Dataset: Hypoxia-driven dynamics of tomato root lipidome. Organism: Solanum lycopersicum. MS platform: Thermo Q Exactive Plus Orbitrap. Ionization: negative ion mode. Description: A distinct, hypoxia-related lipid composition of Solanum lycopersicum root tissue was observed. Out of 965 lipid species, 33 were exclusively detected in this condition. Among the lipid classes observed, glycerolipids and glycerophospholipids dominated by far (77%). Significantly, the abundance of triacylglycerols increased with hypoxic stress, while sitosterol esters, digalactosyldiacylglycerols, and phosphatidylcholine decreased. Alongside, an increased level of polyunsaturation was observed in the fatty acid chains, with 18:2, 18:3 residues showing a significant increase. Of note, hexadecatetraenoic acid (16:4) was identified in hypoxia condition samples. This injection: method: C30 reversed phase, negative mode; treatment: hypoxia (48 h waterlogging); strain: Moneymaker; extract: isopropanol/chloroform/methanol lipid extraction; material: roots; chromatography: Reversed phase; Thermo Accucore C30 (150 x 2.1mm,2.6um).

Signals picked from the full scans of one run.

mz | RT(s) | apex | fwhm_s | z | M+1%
112.992 | 2073 | 5.2e4 | 136 | - | -
139.006 | 2075 | 8.5e4 | 556 | - | -
658.336 | 2075 | 5.1e4 | 89 | - | -
221.082 | 2078 | 5.5e4 | 499 | - | -
158.892 | 2080 | 9.4e4 | 15 | - | -
459.291 | 2080 | 7.3e4 | 24 | - | -
138.018 | 2081 | 4.2e5 | 18 | - | -
112.991 | 2081 | 8.0e4 | 50 | - | -
611.561 | 2083 | 5.0e4 | 152 | - | -
158.892 | 2085 | 9.2e4 | 11 | - | -
115.002 | 2086 | 6.3e4 | 88 | - | -
113.024 | 2089 | 3.3e5 | 6 | - | -
152.034 | 2089 | 1.6e5 | 680 | - | -
138.018 | 2093 | 4.1e5 | 6 | - | -
112.945 | 2094 | 2.7e5 | 6 | - | -
163.003 | 2094 | 6.6e4 | 141 | - | -
112.980 | 2098 | 3.1e5 | 52 | - | -
162.019 | 2098 | 1.5e5 | 829 | - | -
112.981 | 2099 | 2.3e5 | 10 | - | -
173.117 | 2099 | 7.9e4 | 230 | - | -
656.339 | 2099 | 5.6e4 | 169 | - | -
112.946 | 2101 | 2.8e5 | 19 | - | -
345.909 | 2101 | 8.4e4 | 326 | - | -
242.176 | 2101 | 4.9e4 | 537 | - | -
138.018 | 2109 | 4.4e5 | 28 | - | -
114.988 | 2114 | 2.1e5 | 102 | - | -
158.892 | 2114 | 8.8e4 | 10 | - | -
233.103 | 2114 | 5.2e4 | 41 | - | -
139.039 | 2115 | 5.1e4 | 371 | - | -
112.998 | 2117 | 7.9e4 | 8 | - | -
138.018 | 2127 | 4.1e5 | 13 | - | -
112.990 | 2127 | 1.4e5 | 290 | - | -
112.998 | 2132 | 8.9e4 | 16 | - | -
112.981 | 2133 | 2.8e5 | 28 | - | -
112.945 | 2133 | 2.8e5 | 34 | - | -
187.060 | 2133 | 5.6e4 | 135 | - | -
113.022 | 2135 | 2.6e5 | 15 | - | -
113.023 | 2148 | 3.4e5 | 11 | - | -
141.055 | 2149 | 5.9e4 | 67 | - | -
215.868 | 2151 | 5.1e4 | 136 | - | -
145.049 | 2153 | 3.9e5 | 24 | - | -
172.097 | 2154 | 7.5e4 | 595 | - | -
112.980 | 2156 | 2.8e5 | 26 | - | -
138.018 | 2158 | 4.5e5 | 67 | - | -
112.946 | 2158 | 2.9e5 | 16 | - | -
112.980 | 2159 | 3.1e5 | 24 | - | -
191.000 | 2161 | 5.5e4 | 486 | - | -
207.138 | 2162 | 3.3e5 | 650 | - | -
225.061 | 2162 | 1.0e5 | 825 | - | -
113.023 | 2167 | 3.6e5 | 21 | - | -
199.061 | 2167 | 5.2e4 | 282 | - | -
385.939 | 2169 | 5.7e4 | 154 | - | -
112.998 | 2177 | 8.7e4 | 7 | - | -
112.980 | 2179 | 3.1e5 | 21 | - | -
158.892 | 2182 | 9.1e4 | 8 | - | -
112.945 | 2185 | 2.9e5 | 21 | - | -
113.024 | 2185 | 2.1e5 | 23 | - | -
158.892 | 2187 | 1.1e5 | 8 | - | -
112.980 | 2188 | 3.1e5 | 32 | - | -
119.106 | 2188 | 1.5e5 | 683 | - | -
112.946 | 2192 | 2.8e5 | 6 | - | -
598.191 | 2195 | 1.3e5 | 341 | - | -
100.945 | 2195 | 7.7e4 | 452 | - | -
156.894 | 2198 | 1.8e5 | 402 | - | -
158.892 | 2198 | 8.5e4 | 8 | - | -
438.209 | 2203 | 2.5e5 | 371 | - | -
500.202 | 2205 | 7.6e4 | 28 | - | -
112.980 | 2208 | 3.0e5 | 28 | - | -
473.183 | 2208 | 1.5e5 | 367 | - | -
112.990 | 2208 | 1.4e5 | 144 | - | -
138.018 | 2209 | 4.0e5 | 8 | - | -
158.892 | 2209 | 1.2e5 | 24 | - | -
112.980 | 2213 | 2.8e5 | 10 | - | -
483.211 | 2213 | 1.6e5 | 339 | - | -
138.018 | 2221 | 3.9e5 | 13 | - | -
597.189 | 2226 | 3.2e5 | 368 | - | -
112.980 | 2226 | 3.0e5 | 24 | - | -
112.945 | 2226 | 2.9e5 | 24 | - | -
474.186 | 2226 | 5.3e4 | 114 | - | -
235.855 | 2227 | 5.3e4 | 15 | - | -
113.023 | 2229 | 3.7e5 | 54 | - | -
158.892 | 2229 | 1.1e5 | 13 | - | -
453.226 | 2234 | 6.7e4 | 225 | - | -
112.991 | 2237 | 7.0e4 | 99 | - | -
103.039 | 2240 | 2.7e5 | 232 | - | -
112.998 | 2240 | 7.9e4 | 24 | - | -
475.180 | 2240 | 5.2e4 | 324 | - | -
158.892 | 2245 | 1.0e5 | 24 | - | -
113.024 | 2248 | 2.7e5 | 8 | - | -
112.946 | 2248 | 2.5e5 | 8 | - | -
112.980 | 2252 | 3.1e5 | 50 | - | -
112.945 | 2258 | 2.8e5 | 11 | - | -
537.162 | 2261 | 5.2e4 | 49 | - | -
553.205 | 2263 | 9.3e4 | 180 | - | -
112.997 | 2266 | 7.5e4 | 24 | - | -
137.034 | 2266 | 6.3e4 | 543 | - | -
497.252 | 2266 | 6.3e4 | 149 | - | -
439.212 | 2266 | 5.4e4 | 248 | - | -
113.023 | 2270 | 3.8e5 | 11 | - | -
158.990 | 2270 | 5.3e4 | 133 | - | -
